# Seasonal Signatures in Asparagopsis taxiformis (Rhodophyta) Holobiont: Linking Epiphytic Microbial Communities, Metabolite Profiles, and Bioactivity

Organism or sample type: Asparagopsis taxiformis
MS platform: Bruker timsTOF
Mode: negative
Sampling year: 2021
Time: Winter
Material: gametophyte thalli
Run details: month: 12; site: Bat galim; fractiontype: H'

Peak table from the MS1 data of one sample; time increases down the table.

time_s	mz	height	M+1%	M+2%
216	140.9783	1.1e3	-	-
230	256.8915	1.6e3	-	-
231	360.7371	4.1e3	-	-
231	310.8783	1.3e3	-	-
233	362.7347	1.8e3	-	-
234	358.7390	4.4e3	-	-
235	346.8470	1.7e3	-	-
235	262.9079	1.6e3	-	-
235	356.7408	1.5e3	-	-
238	280.8746	1.2e3	-	-
240	306.8979	1.8e3	-	-
241	308.8841	1.6e3	-	-
243	144.9757	2.5e3	-	-
243	372.8234	2.3e3	-	-
243	440.8611	1.2e3	-	-
244	364.8740	1.2e3	-	-
246	224.9164	1.5e3	-	-
247	288.8876	3.4e3	-	-
247	117.9287	1.5e3	-	-
249	394.8515	3.7e3	-	-
249	310.8776	1.1e3	-	-
251	264.9093	1.3e3	-	-
251	386.8536	1.3e3	-	-
252	194.9062	3.4e3	-	-
252	406.7248	1.7e3	-	-
252	454.7464	1.4e3	-	-
254	100.9858	2.9e3	-	-
256	411.8363	2.0e3	-	-
256	144.9646	1.1e3	-	-
257	420.1881	3.3e3	-	-
258	409.8376	2.9e3	-	-
258	407.8399	1.8e3	-	-
260	500.8160	1.6e3	-	-
263	434.8443	2.1e3	-	-
269	204.9714	1.3e3	-	-
271	510.5872	2.7e3	-	-
271	117.9288	1.5e3	-	-
272	508.5890	2.4e3	-	-
274	328.8801	4.4e3	-	-
275	347.1253	3.5e3	-	-
275	182.8252	1.7e3	-	-
276	410.7563	3.5e3	-	-
277	404.7619	3.4e3	-	-
278	291.8967	1.3e3	-	-
280	204.9712	1.4e3	-	-
286	215.0023	3.0e3	-	-
286	264.9261	1.1e3	-	-
287	452.7483	4.5e3	-	-
287	456.7441	4.5e3	-	-
287	374.8370	2.6e3	-	-
287	533.2249	1.6e3	-	-
291	253.1449	2.2e3	-	-
292	209.1551	2.1e3	-	-
292	144.9649	1.6e3	-	-
293	213.1498	1.9e3	-	-
293	315.0991	1.4e3	-	-
294	310.8780	1.8e3	-	-
295	500.7357	2.2e3	-	-
296	182.9887	1.4e3	-	-
298	253.0934	1.1e3	-	-
301	335.2233	1.6e3	-	-
303	533.2248	3.4e3	-	-
303	416.8439	1.4e3	-	-
305	181.1349	4.6e3	-	-
305	166.9579	1.4e3	-	-
306	182.8252	1.7e3	-	-
306	140.0357	1.2e3	-	-
307	462.6330	4.6e3	-	-
307	458.6372	4.2e3	-	-
307	560.7567	1.6e3	-	-
309	299.0450	2.0e3	-	-
311	213.1499	1.7e3	-	-
312	158.9489	3.1e3	-	-
312	418.7187	3.1e3	-	-
312	248.7559	3.0e3	-	-
312	254.7497	2.1e3	-	-
312	116.9503	1.2e3	-	-
313	327.2184	2.3e3	-	-
314	349.2024	2.8e3	-	-
314	241.0750	2.1e3	-	-
318	240.0789	3.5e3	-	-
318	261.0599	3.1e3	-	-
319	221.0672	3.7e3	-	-
319	394.7249	1.7e3	-	-
320	301.0520	1.7e3	-	-
322	450.6421	3.8e3	-	-
322	446.6465	3.5e3	-	-
322	182.9889	1.4e3	-	-
323	315.1353	2.2e3	-	-
323	318.1116	1.9e3	-	-
325	546.1122	3.0e3	-	-
325	480.1735	2.6e3	-	-
325	498.1260	2.1e3	-	-
325	500.1248	2.0e3	-	-
327	351.2171	3.3e3	-	-
329	165.1287	4.5e3	-	-
329	241.1449	3.7e3	-	-
329	355.1505	2.9e3	-	-
331	343.2493	3.3e3	-	-
331	375.1793	1.5e3	-	-
333	309.1712	3.2e3	-	-
335	400.8684	4.4e3	-	-
335	349.2016	1.3e3	-	-
336	705.2971	1.9e3	-	-
338	140.9783	3.0e3	-	-
338	223.1009	1.8e3	-	-
339	572.5509	1.3e3	-	-
340	490.5963	2.4e3	-	-
340	496.5900	2.1e3	-	-
340	260.1424	1.7e3	-	-
340	574.5480	1.7e3	-	-
340	506.8320	1.2e3	-	-
341	350.8707	1.7e3	-	-
343	239.1291	4.4e3	-	-
346	327.1356	3.2e3	-	-
346	449.3387	2.4e3	-	-
347	211.1339	2.4e3	-	-
347	244.9061	1.8e3	-	-
348	204.9135	2.6e3	-	-
348	593.1309	2.4e3	-	-
348	243.1970	1.4e3	-	-
350	525.0171	2.8e3	-	-
350	315.1965	2.2e3	-	-
350	440.8609	2.0e3	-	-
350	253.0936	1.5e3	-	-
352	222.0460	2.1e3	-	-
353	612.7002	2.4e3	-	-
354	365.2332	1.5e3	-	-
355	580.5932	2.4e3	-	-
355	578.5952	2.3e3	-	-
355	263.1660	1.4e3	-	-
355	241.1815	1.4e3	-	-
357	321.2077	4.2e3	-	-
360	371.2438	4.3e3	-	-
360	307.1924	1.2e3	-	-
361	369.2650	1.3e3	-	-
362	185.1547	2.6e3	-	-
365	364.7224	4.0e3	-	-
365	333.2071	3.8e3	-	-
365	239.1289	3.3e3	-	-
365	312.9146	3.1e3	-	-
365	497.0106	2.5e3	-	-
365	522.5592	2.3e3	-	-
366	397.2601	2.8e3	-	-
366	369.2283	2.2e3	-	-
366	371.2813	1.7e3	-	-
367	237.1167	2.5e3	-	-
367	209.1549	2.4e3	-	-
369	311.2233	4.3e3	-	-
369	410.6697	3.1e3	-	-
369	162.9602	2.4e3	-	-
370	414.6657	2.9e3	-	-
370	265.1810	2.0e3	-	-
371	274.7941	3.6e3	-	-
373	614.4927	3.3e3	-	-
373	610.4971	3.2e3	-	-
373	180.8273	2.1e3	-	-
374	612.4951	4.3e3	-	-
374	182.8252	3.6e3	-	-
374	656.4866	3.6e3	-	-
374	654.4901	2.9e3	-	-
374	184.8231	1.7e3	-	-
374	277.1447	1.6e3	-	-
376	251.1324	1.6e3	-	-
376	331.1914	1.4e3	-	-
377	352.2127	3.4e3	-	-
377	313.1581	2.0e3	-	-
378	249.1501	3.9e3	-	-
381	520.5533	2.9e3	-	-
381	228.8134	1.6e3	-	-
382	241.2177	2.0e3	-	-
384	487.9578	3.0e3	-	-
385	337.2382	3.8e3	-	-
385	427.0416	2.5e3	-	-
385	353.2335	2.4e3	-	-
386	225.1498	4.0e3	-	-
386	327.2185	3.3e3	-	-
386	166.9575	1.6e3	-	-
387	454.2564	2.1e3	-	-
388	267.1969	3.9e3	-	-
391	276.7995	1.9e3	-	-
391	230.8114	1.7e3	-	-
392	669.3165	3.0e3	-	-
392	317.1774	2.4e3	-	-
392	350.8707	1.3e3	-	-
393	423.1412	1.7e3	-	-
393	309.1540	1.5e3	-	-
394	197.1550	1.4e3	-	-
397	549.2360	2.6e3	-	-
397	279.1815	2.0e3	-	-
397	318.2155	1.3e3	-	-
398	385.1659	3.0e3	-	-
398	421.1299	2.6e3	-	-
398	513.0785	2.6e3	-	-
398	465.0920	1.6e3	-	-
398	236.1056	1.6e3	-	-
400	367.2492	2.8e3	-	-
400	443.1102	2.8e3	-	-
400	144.9651	1.4e3	-	-
401	629.4702	4.5e3	-	-
